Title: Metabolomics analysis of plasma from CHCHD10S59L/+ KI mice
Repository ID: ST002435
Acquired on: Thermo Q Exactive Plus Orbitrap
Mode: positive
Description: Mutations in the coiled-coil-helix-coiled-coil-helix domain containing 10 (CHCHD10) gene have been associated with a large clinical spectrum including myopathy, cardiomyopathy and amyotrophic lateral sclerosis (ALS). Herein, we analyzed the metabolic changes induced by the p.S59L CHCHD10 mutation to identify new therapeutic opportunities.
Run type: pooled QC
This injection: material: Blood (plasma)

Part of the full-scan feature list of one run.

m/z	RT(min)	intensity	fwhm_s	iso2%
527.851	14.18	1.0e6	2	12
139.988	14.18	1.0e6	2	-
504.835	14.18	9.4e5	3	16
494.813	14.18	8.5e5	1	-
113.964	14.18	7.9e5	2	-
486.824	14.18	7.5e5	2	64
500.840	14.18	7.3e5	5	-
471.797	14.18	5.7e5	1	-
128.951	14.18	5.2e5	2	-
141.984	14.18	4.5e5	2	-
159.969	14.18	4.5e5	2	-
182.986	14.19	2.2e6	2	34
141.959	14.19	1.1e6	2	-
104.108	14.19	8.0e5	1	-
420.716	14.20	5.3e5	7	-
61.041	14.21	6.2e5	7	-
143.997	14.23	8.2e5	39	-
104.108	14.24	5.7e5	15	-
291.013	14.25	2.1e6	8	40
274.140	14.28	6.2e5	5	-
110.072	14.28	5.6e5	4	-
115.087	14.29	2.5e6	6	-
70.066	14.29	2.4e6	7	-
112.076	14.30	5.1e5	3	-
189.135	14.33	4.9e5	6	-
572.811	14.34	5.3e5	10	-
72.082	14.34	5.1e5	57	-
114.092	14.35	5.0e5	11	-
86.061	14.36	5.9e5	11	-
112.076	14.36	5.4e5	15	-
132.066	14.36	4.8e5	21	-
61.041	14.37	5.3e5	7	-
143.997	14.39	8.1e5	8	-
61.041	14.39	5.6e5	1	-
61.041	14.42	5.3e5	4	-
500.840	14.43	9.6e5	5	-
482.830	14.43	6.2e5	9	-
141.959	14.45	7.9e5	5	-
104.108	14.45	5.2e5	30	-
541.867	14.45	4.1e5	10	-
